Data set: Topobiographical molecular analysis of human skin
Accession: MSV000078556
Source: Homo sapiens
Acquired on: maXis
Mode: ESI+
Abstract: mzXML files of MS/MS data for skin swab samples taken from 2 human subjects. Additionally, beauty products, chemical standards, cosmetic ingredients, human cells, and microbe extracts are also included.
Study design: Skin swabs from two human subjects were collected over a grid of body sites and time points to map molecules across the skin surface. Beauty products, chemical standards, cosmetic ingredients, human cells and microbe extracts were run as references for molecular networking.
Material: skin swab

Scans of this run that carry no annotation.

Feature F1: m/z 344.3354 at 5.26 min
• (98.1026 9%)
• (105.0342 22%)
• (106.0345 9%)
• (119.0819 8%)
• (125.0984 8%)
• (139.0729 15%)
• (163.0752 49%)
• (174.1410 8%)
• (197.0522 7%)
• (207.2132 10%)
• (215.1728 7%)
• (225.2191 7%)
• (241.2406 9%)
• (274.8691 7%)
• (278.2803 13%)
• (286.9174 7%)
• (293.2086 15%)
• (297.1469 9%)
• (304.9219 7%)
• (308.2939 100%)
• (309.2986 7%)
• (326.3047 15%)

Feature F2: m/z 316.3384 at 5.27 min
• (105.0360 55%)
• (135.1133 28%)
• (141.0918 26%)
• (143.0016 27%)
• (149.0595 100%)
• (150.0623 24%)
• (163.0724 68%)
• (165.0053 24%)
• (165.1279 26%)
• (177.0997 29%)
• (185.9846 32%)
• (187.0979 29%)
• (230.1162 27%)
• (241.9142 27%)
• (244.0682 26%)
• (256.2142 24%)
• (263.2116 26%)
• (279.2339 35%)
• (281.2120 77%)
• (282.2227 51%)
• (284.1558 26%)
• (314.3184 22%)

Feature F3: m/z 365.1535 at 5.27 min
• (172.1136 78%)
• (205.1606 70%)
• (207.0758 78%)
• (217.1019 78%)
• (237.2276 70%)
• (243.0963 85%)
• (249.1478 100%)
• (252.1001 81%)
• (276.1991 81%)
• (277.0456 74%)
• (301.1564 70%)
• (343.8749 74%)
• (345.2477 74%)
• (363.2073 89%)
• (363.2338 70%)

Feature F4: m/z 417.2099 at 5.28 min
• (93.0572 3%)
• (107.0854 9%)
• (110.0717 7%)
• (111.0446 4%)
• (115.0521 3%)
• (119.0516 3%)
• (119.0853 100%)
• (120.0882 16%)
• (121.0935 4%)
• (127.0384 6%)
• (129.0541 4%)
• (133.0646 18%)
• (134.0616 3%)
• (135.0795 20%)
• (147.0617 5%)
• (220.0502 3%)
• (237.1880 4%)
• (246.1445 4%)
• (264.1383 4%)
• (275.9747 4%)
• (400.6798 4%)
• (415.2139 9%)

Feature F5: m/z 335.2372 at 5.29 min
• (105.0323 53%)
• (133.0874 64%)
• (149.0602 100%)
• (179.1084 58%)
• (215.1846 64%)
• (239.0840 61%)
• (295.0330 67%)
• (327.7258 58%)
• (333.1649 56%)
• (333.2020 50%)

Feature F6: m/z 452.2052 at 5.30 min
• (127.0809 45%)
• (149.1358 71%)
• (155.0669 100%)
• (230.1948 38%)
• (251.0781 38%)
• (259.0800 38%)
• (261.0968 49%)
• (261.1302 44%)
• (311.2032 42%)
• (322.1279 38%)
• (327.1393 40%)
• (337.1540 40%)
• (358.2044 40%)
• (380.1906 42%)
• (391.1972 49%)
• (403.1708 42%)
• (434.1058 38%)
• (435.3826 40%)
• (441.7152 44%)
• (444.2152 85%)
• (445.2070 47%)
• (450.6856 40%)

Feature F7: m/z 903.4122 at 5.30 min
• (151.0772 79%)
• (199.1118 79%)
• (358.2495 68%)
• (380.1402 68%)
• (396.4604 71%)
• (401.4601 82%)
• (425.2496 82%)
• (444.1044 68%)
• (489.2480 71%)
• (535.6282 71%)
• (561.9504 68%)
• (593.2493 68%)
• (640.0189 68%)
• (725.3293 64%)
• (737.3846 71%)
• (838.5414 68%)
• (845.3899 50%)
• (887.3917 100%)
• (901.3642 82%)

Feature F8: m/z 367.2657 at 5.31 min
• (152.9868 10%)
• (226.1764 9%)
• (255.0921 12%)
• (275.2053 5%)
• (283.0912 10%)
• (303.0606 10%)
• (331.2009 8%)
• (365.1344 100%)

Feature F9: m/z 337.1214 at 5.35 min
• (105.0364 14%)
• (110.1087 17%)
• (114.0508 17%)
• (135.0833 17%)
• (142.0097 14%)
• (165.9927 15%)
• (191.1033 17%)
• (230.1043 16%)
• (239.2316 17%)
• (254.8573 15%)
• (296.1438 20%)
• (316.9924 14%)
• (335.2183 100%)

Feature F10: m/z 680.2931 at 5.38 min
• (121.1016 8%)
• (126.9891 8%)
• (155.0694 8%)
• (182.1250 8%)
• (210.1139 9%)
• (228.1481 10%)
• (259.1088 8%)
• (260.8816 8%)
• (274.2499 8%)
• (281.1210 8%)
• (296.1061 8%)
• (337.1065 52%)
• (338.1035 13%)
• (365.1338 100%)
• (365.2182 8%)
• (366.0510 8%)
• (366.1402 34%)
• (367.1445 11%)
• (405.0173 9%)
• (429.9899 9%)
• (515.6867 8%)
• (522.2404 9%)

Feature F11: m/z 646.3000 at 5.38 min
• (105.0333 10%)
• (149.0600 47%)
• (150.0630 5%)
• (315.1225 24%)
• (316.1262 6%)
• (332.1481 4%)
• (337.1049 100%)

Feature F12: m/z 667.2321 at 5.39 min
• (105.0328 8%)
• (137.0196 4%)
• (149.0606 4%)
• (167.9837 4%)
• (181.1255 4%)
• (197.0133 4%)
• (237.1022 3%)
• (249.0381 3%)
• (334.1999 4%)
• (337.0919 4%)
• (351.1994 4%)
• (352.2054 3%)
• (353.0783 100%)
• (353.1799 4%)
• (354.0843 36%)
• (355.0818 13%)
• (356.2016 4%)
• (364.0984 4%)
• (367.2234 4%)
• (459.1281 4%)
• (476.3265 4%)
• (514.2520 5%)
